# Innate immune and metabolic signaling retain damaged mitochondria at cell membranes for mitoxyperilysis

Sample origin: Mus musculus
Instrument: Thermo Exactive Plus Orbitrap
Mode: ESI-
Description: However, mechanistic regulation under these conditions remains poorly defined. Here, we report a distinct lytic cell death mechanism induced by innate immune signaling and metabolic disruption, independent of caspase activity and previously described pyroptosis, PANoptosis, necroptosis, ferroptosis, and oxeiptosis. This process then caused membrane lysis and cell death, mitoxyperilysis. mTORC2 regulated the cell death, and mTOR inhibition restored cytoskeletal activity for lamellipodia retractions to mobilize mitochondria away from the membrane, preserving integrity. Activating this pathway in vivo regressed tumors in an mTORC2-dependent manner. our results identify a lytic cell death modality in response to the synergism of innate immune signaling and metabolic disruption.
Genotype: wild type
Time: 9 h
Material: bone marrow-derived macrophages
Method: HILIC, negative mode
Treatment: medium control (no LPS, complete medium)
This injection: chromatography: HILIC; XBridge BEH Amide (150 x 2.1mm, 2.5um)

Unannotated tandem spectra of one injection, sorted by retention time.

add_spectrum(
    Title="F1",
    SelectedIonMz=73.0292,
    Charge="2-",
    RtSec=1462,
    ions=[(53.2401,0.009),(54.4746,0.008),(58.9517,0.009),(59.6110,0.008),(64.3894,0.009),(67.9523,0.010),(71.1944,0.010),(73.0292,1.000),(86.2944,0.010)]
)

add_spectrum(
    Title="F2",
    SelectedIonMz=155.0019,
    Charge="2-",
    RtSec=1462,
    ions=[(59.0133,0.324),(60.6431,0.168),(63.9907,0.161),(67.2355,0.175),(72.9928,0.333),(78.9588,0.741),(83.0133,0.171),(84.0452,0.180),(93.7323,0.187),(96.2006,0.175),(96.9600,0.208),(96.9696,1.000),(99.4480,0.192),(105.1502,0.208),(106.6222,0.167),(106.8141,0.180),(111.0816,0.306),(113.0606,0.229),(117.3962,0.184),(123.8174,0.180),(172.6130,0.186),(172.9579,0.370)]
)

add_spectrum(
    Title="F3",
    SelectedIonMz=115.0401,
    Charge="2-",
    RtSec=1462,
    ions=[(54.5185,0.023),(59.0133,0.179),(59.1596,0.024),(60.8475,0.023),(61.4171,0.023),(62.9638,0.022),(63.1540,0.021),(66.0813,0.023),(68.9870,0.022),(69.0341,0.037),(71.0135,0.223),(71.0499,1.000),(72.9927,0.026),(73.0404,0.060),(86.8218,0.023),(91.6337,0.034),(97.0295,0.142),(98.0542,0.025),(105.1556,0.024),(115.0402,0.570),(126.7397,0.026),(134.6525,0.026)]
)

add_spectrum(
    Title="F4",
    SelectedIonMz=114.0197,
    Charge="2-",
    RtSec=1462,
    ions=[(52.0185,0.132),(54.1271,0.024),(55.2210,0.025),(58.0292,0.034),(59.0613,0.030),(65.5589,0.030),(68.2792,0.030),(72.0087,0.150),(72.9927,0.176),(74.3728,0.030),(76.9272,0.026),(81.2779,0.031),(85.9299,0.032),(96.0091,1.000),(114.0197,0.248),(120.8572,0.027)]
)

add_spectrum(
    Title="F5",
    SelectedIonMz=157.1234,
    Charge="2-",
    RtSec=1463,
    ions=[(53.9826,0.011),(56.5206,0.010),(56.5918,0.011),(57.0339,0.022),(57.1228,0.010),(57.1985,0.010),(59.0132,0.058),(69.6811,0.012),(73.1650,0.011),(74.9589,0.013),(75.0084,0.078),(78.9588,0.015),(84.1325,0.011),(97.0659,0.083),(99.0304,0.015),(113.0609,0.015),(113.0971,0.063),(113.4542,0.012),(120.8295,0.012),(125.1321,0.012),(139.0766,0.070),(157.1235,1.000)]
)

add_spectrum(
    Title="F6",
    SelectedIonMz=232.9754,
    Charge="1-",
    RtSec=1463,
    ions=[(59.0133,1.000),(144.9958,0.011),(188.9857,0.071)]
)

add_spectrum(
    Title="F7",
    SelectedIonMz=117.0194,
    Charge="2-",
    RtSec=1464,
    ions=[(59.0133,0.033),(71.0499,0.015),(73.0291,1.000),(99.0088,0.099),(117.0194,0.297)]
)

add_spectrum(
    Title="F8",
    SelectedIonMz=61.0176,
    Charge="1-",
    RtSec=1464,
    ions=[(60.9881,0.072),(60.9926,0.036),(61.0176,1.000)]
)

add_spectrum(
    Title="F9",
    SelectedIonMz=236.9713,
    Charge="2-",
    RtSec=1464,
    ions=[(59.0133,1.000),(61.0175,0.013),(78.9588,0.018),(133.9682,0.092),(177.9582,0.059),(194.9819,0.048)]
)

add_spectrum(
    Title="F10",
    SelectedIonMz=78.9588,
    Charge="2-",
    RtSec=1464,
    ions=[(78.9588,1.000)]
)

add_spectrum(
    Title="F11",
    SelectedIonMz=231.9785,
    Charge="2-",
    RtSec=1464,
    ions=[(59.0133,1.000),(143.9988,0.010),(187.9888,0.097)]
)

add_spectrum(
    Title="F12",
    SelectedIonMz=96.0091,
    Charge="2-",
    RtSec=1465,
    ions=[(50.0002,0.044),(51.0946,0.044),(51.8927,0.052),(52.0186,0.320),(57.5629,0.046),(60.4137,0.052),(67.3401,0.051),(67.5663,0.051),(68.0138,0.414),(77.9693,0.425),(78.9588,0.125),(89.2765,0.052),(93.3849,0.058),(96.0091,1.000)]
)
